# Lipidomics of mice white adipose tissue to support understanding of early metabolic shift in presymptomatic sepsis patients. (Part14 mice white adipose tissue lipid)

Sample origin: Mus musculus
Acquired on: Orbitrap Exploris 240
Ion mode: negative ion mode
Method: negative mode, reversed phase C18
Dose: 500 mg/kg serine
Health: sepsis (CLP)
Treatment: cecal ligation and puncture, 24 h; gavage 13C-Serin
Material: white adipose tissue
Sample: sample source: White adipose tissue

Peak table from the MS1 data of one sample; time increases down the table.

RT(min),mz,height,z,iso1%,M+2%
12.10,886.518,1.1e5,1,56,-
12.14,416.074,1.1e5,1,23,-
12.16,803.628,6.0e5,-,-,-
12.16,1082.190,1.0e5,1,55,-
12.18,700.309,4.6e5,1,41,-
12.18,726.544,2.6e5,1,48,17
12.18,829.643,1.9e5,1,54,28
12.18,965.195,9.9e4,-,-,-
12.19,1012.201,3.1e5,1,93,50
12.19,1029.195,1.1e5,1,91,-
12.19,966.195,1.0e5,1,78,56
12.20,1011.200,3.0e5,-,-,-
12.20,804.631,3.0e5,1,29,9
12.20,776.559,2.9e5,1,53,-
12.20,816.612,1.7e5,1,54,19
12.20,710.338,1.6e5,1,43,72
12.20,1100.089,1.4e5,1,89,-
12.21,702.307,4.3e5,1,44,40
12.21,1079.188,2.2e5,1,80,70
12.21,1102.088,1.7e5,1,77,52
12.22,1138.063,1.2e5,1,75,66
12.23,780.554,1.4e5,1,54,16
12.29,297.869,1.1e5,-,-,-
12.29,1028.159,9.8e4,-,-,-
12.31,204.974,1.1e5,-,-,-
12.32,1025.161,1.8e5,-,-,-
12.33,806.591,4.0e5,1,51,14
12.34,205.840,6.1e5,-,-,-
12.38,207.837,6.6e5,-,-,-
12.39,221.889,1.7e5,-,-,-
12.45,305.936,1.2e5,-,-,-
12.47,303.939,1.9e5,-,-,-
12.54,313.968,1.6e5,-,-,-
12.54,751.328,1.2e5,-,-,-
12.55,749.331,1.5e5,-,-,-
12.55,770.332,1.4e5,-,-,-
12.57,772.329,1.2e5,1,46,38
12.57,780.364,1.2e5,-,-,-
12.58,655.496,5.6e5,1,40,-
12.58,654.500,1.5e5,-,-,-
12.58,672.486,1.0e5,1,35,-
12.61,727.328,6.5e5,-,-,-
12.61,723.484,2.9e5,1,54,15
12.61,1035.100,1.4e5,-,-,-
12.61,728.551,1.3e5,1,41,-
12.62,736.354,6.6e5,1,39,61
12.62,1066.184,2.1e5,1,63,-
12.62,1070.206,1.2e5,-,-,-
12.63,1064.185,2.9e5,-,-,-
12.63,1069.205,1.0e5,-,-,-
12.63,1104.138,9.9e4,1,74,95
12.64,727.458,2.8e5,1,39,14
12.64,1027.161,2.4e5,1,61,36
12.64,1034.098,2.0e5,-,-,-
12.65,1025.161,2.1e5,1,98,-
12.66,1036.096,2.5e5,1,76,74
12.67,1065.186,2.4e5,-,-,-
12.68,924.650,1.0e5,-,-,-
12.69,752.559,2.1e5,1,52,20
12.72,900.594,3.5e5,1,51,-
12.72,962.564,2.1e5,1,45,-
12.73,829.643,3.1e5,-,-,-
12.73,299.002,2.6e5,-,-,-
12.73,923.646,1.4e5,-,-,-
12.73,223.839,1.1e5,-,-,-
12.73,822.578,1.1e5,1,52,51
12.73,1030.551,1.1e5,1,71,23
12.73,757.557,1.0e5,-,-,-
12.75,968.580,1.0e5,1,48,-
12.76,341.049,2.3e5,-,-,-
12.76,756.554,2.1e5,-,-,-
12.76,346.018,1.2e5,-,-,-
12.78,830.646,1.6e5,1,33,-
12.80,830.367,1.5e5,1,42,-
12.80,828.372,1.2e5,1,64,-
12.84,1102.087,4.0e5,-,-,-
12.84,1090.060,1.3e5,1,77,-
12.84,1093.058,1.3e5,1,77,56
12.86,1111.118,1.4e5,-,-,-
12.87,1100.089,3.6e5,1,94,-
12.87,1103.086,2.6e5,1,71,40
12.87,1092.058,1.5e5,-,-,-
12.87,1084.178,1.3e5,1,42,-
12.88,802.356,2.1e5,1,46,88
12.89,1110.117,1.5e5,-,-,-
12.90,1112.116,1.2e5,-,-,-
12.91,215.868,5.1e5,-,-,-
12.91,229.921,3.1e5,-,-,-
12.92,1014.199,6.3e5,1,52,28
12.92,812.385,9.8e4,1,58,69
12.95,231.917,2.0e5,-,-,-
12.96,794.570,6.1e5,-,-,-
12.96,806.379,1.3e5,-,-,-
12.97,698.502,1.6e5,1,42,-
12.97,797.480,1.4e5,-,-,-
12.99,795.573,3.2e5,1,34,10
13.05,600.512,1.5e5,-,-,-
13.07,263.889,2.2e5,-,-,-
13.07,1092.058,1.2e5,1,79,66
13.07,627.531,1.2e5,-,-,-
